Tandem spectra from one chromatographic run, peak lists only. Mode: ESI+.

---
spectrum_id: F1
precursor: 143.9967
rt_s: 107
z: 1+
mz_values: [134.0120, 122.0192, 120.9805, 120.0234, 116.0019, 102.9702, 97.0078, 84.9597, 68.0057, 61.0143, 56.9652]
intensity_values: [0.04, 0.55, 0.14, 0.22, 0.03, 0.26, 0.09, 1.00, 0.02, 0.02, 0.02]

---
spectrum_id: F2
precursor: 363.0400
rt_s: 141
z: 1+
mz_values: [363.0425, 353.0593, 335.0484, 250.1722, 226.0509, 208.0391, 198.0533, 180.0453, 92.0261, 63.0386]
intensity_values: [0.39, 1.00, 0.24, 0.03, 0.05, 0.24, 0.04, 0.06, 0.03, 0.04]

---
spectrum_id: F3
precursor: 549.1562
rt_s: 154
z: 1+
mz_values: [387.1408, 352.1162, 334.2630, 205.0474, 190.0611, 189.0521, 185.0415, 120.1569, 61.0646]
intensity_values: [0.51, 0.09, 0.09, 0.09, 0.08, 1.00, 0.10, 0.10, 0.07]

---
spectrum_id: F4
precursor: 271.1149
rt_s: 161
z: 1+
mz_values: [271.1158, 211.0754, 194.0828, 193.0647, 192.9108, 183.0802, 165.0698, 153.8279, 119.0492, 100.1012]
intensity_values: [1.00, 0.11, 0.02, 0.04, 0.03, 0.11, 0.11, 0.03, 0.04, 0.02]

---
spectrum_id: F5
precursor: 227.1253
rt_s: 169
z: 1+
mz_values: [227.1250, 207.2642, 127.0225, 116.0708, 98.0599]
intensity_values: [1.00, 0.07, 0.05, 0.27, 0.08]

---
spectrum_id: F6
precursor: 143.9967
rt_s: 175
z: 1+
mz_values: [134.0122, 128.0612, 122.0191, 121.9657, 120.9804, 120.0234, 102.9702, 97.0648, 97.0076, 84.9597, 78.9971, 71.0492, 69.0702, 56.9574]
intensity_values: [0.03, 0.02, 0.66, 0.03, 0.09, 0.28, 0.24, 0.02, 0.14, 1.00, 0.03, 0.02, 0.01, 0.01]

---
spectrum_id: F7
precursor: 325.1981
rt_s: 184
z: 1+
mz_values: [325.1977, 181.0491, 122.1295, 109.0285, 81.0336]
intensity_values: [1.00, 0.57, 0.03, 0.15, 0.34]

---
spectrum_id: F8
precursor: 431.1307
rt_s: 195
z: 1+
mz_values: [431.1316, 413.1236, 279.0511, 261.0418, 140.0282, 81.0249, 71.0944]
intensity_values: [0.65, 0.11, 0.08, 1.00, 0.06, 0.04, 0.06]

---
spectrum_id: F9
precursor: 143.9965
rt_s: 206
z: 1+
mz_values: [134.0124, 122.0191, 121.9662, 120.9807, 120.0235, 104.0083, 102.9701, 97.0076, 84.9597, 71.9523, 71.0497, 56.9652, 50.9581, 50.0118]
intensity_values: [0.07, 0.67, 0.08, 0.11, 0.25, 0.02, 0.26, 0.15, 1.00, 0.02, 0.04, 0.06, 0.01, 0.01]

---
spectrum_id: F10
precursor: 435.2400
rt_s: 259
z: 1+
mz_values: [377.1937, 319.1521, 137.1361]
intensity_values: [0.22, 1.00, 0.13]

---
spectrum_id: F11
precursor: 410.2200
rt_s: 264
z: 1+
mz_values: [387.2047, 370.1990, 369.1944, 351.1844, 333.1741, 287.1165, 269.1057, 246.9790, 241.1100, 229.0754, 187.8298, 117.9062, 110.0979, 84.0746]
intensity_values: [0.51, 0.07, 1.00, 0.21, 0.11, 0.06, 0.28, 0.03, 0.07, 0.14, 0.04, 0.03, 0.03, 0.03]

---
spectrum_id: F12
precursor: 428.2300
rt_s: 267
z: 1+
mz_values: [428.2260, 369.1928, 318.1849, 189.1129, 125.0958, 95.0862, 88.8657, 66.0280]
intensity_values: [1.00, 0.32, 0.19, 0.28, 0.23, 0.17, 0.17, 0.16]

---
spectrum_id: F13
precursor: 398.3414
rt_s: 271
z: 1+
mz_values: [398.3419, 263.0574, 119.0508, 97.1011, 81.9669, 76.0018, 71.8829]
intensity_values: [1.00, 0.02, 0.02, 0.02, 0.01, 0.01, 0.01]

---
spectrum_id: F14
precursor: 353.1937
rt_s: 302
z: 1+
mz_values: [353.1927, 230.1399, 143.0809, 114.8590, 95.0853, 71.0858, 59.9279]
intensity_values: [1.00, 0.07, 0.06, 0.06, 0.08, 0.07, 0.05]

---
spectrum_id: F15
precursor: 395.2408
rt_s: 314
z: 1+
mz_values: [395.2437, 368.3217, 303.2318, 218.8091, 85.0865]
intensity_values: [1.00, 0.08, 0.11, 0.08, 0.07]

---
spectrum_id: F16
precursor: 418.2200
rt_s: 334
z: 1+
mz_values: [121.0920, 120.0887, 119.0854, 97.1012]
intensity_values: [0.16, 0.74, 1.00, 0.01]

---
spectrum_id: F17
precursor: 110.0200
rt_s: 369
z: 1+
mz_values: [96.0092, 90.9477, 87.0041, 83.0608, 81.0700, 79.0545, 77.9989, 72.9374, 69.0450, 67.0545, 55.0185]
intensity_values: [0.18, 0.03, 1.00, 0.01, 0.04, 0.02, 0.03, 0.06, 0.03, 0.12, 0.01]

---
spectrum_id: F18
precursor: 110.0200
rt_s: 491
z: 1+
mz_values: [97.0095, 96.0093, 93.0447, 90.9478, 88.0041, 87.0041, 83.0605, 81.0699, 77.9990, 72.9374, 70.0655, 69.0450, 68.0499, 67.0546]
intensity_values: [0.08, 0.11, 0.04, 0.03, 0.05, 1.00, 0.02, 0.01, 0.05, 0.06, 0.01, 0.07, 0.03, 0.04]

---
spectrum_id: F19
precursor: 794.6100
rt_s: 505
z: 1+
mz_values: [779.8004, 630.9010, 466.9687, 435.3762, 366.8394, 288.0120, 184.0731, 146.9816, 86.0963, 76.0650]
intensity_values: [0.06, 0.05, 0.06, 0.05, 0.05, 0.05, 1.00, 0.20, 0.21, 0.05]

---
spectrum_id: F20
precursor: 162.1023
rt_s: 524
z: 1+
mz_values: [162.1022, 143.8141, 112.9666, 111.9685, 105.0334, 70.9208]
intensity_values: [1.00, 0.09, 0.09, 0.36, 0.14, 0.07]

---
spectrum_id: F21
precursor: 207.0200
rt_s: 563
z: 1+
mz_values: [184.0014, 165.9913, 165.1131, 156.9913, 138.9796, 136.0981, 133.9746, 116.9718, 115.9640]
intensity_values: [0.11, 0.03, 0.05, 0.03, 0.02, 0.03, 0.34, 0.03, 1.00]

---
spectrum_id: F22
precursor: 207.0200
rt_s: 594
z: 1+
mz_values: [199.6489, 184.0010, 133.9747, 133.5521, 128.2441, 115.9641, 92.7251, 86.5277, 85.1598, 81.8548, 81.8453, 55.3405]
intensity_values: [0.05, 0.17, 0.27, 0.05, 0.04, 1.00, 0.04, 0.04, 0.04, 0.04, 0.04, 0.04]

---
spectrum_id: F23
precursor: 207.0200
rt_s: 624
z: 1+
mz_values: [188.9362, 186.8499, 184.0016, 183.2116, 167.8234, 165.9919, 154.0910, 138.0385, 133.9749, 116.9725, 115.9638]
intensity_values: [0.04, 0.05, 0.17, 0.04, 0.04, 0.05, 0.05, 0.04, 0.47, 0.05, 1.00]

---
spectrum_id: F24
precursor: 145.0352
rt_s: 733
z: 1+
mz_values: [145.0352, 140.0296, 126.9554, 122.0192, 121.9661, 118.9676, 104.0087, 103.9555, 102.9701, 97.0075, 84.9597, 78.9973, 62.9294]
intensity_values: [0.01, 0.04, 0.01, 1.00, 0.59, 0.01, 0.01, 0.06, 0.04, 0.10, 0.17, 0.01, 0.10]

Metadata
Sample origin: Homo sapiens
MS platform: Q Exactive
Preparation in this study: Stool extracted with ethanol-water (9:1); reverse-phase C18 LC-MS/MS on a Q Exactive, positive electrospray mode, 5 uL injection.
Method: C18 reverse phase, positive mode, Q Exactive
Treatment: baseline (normal sleep)
Time: visit 2
Material: stool
Extract: ethanol-water (9:1)
Data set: ONR Primary - Stool
Accession: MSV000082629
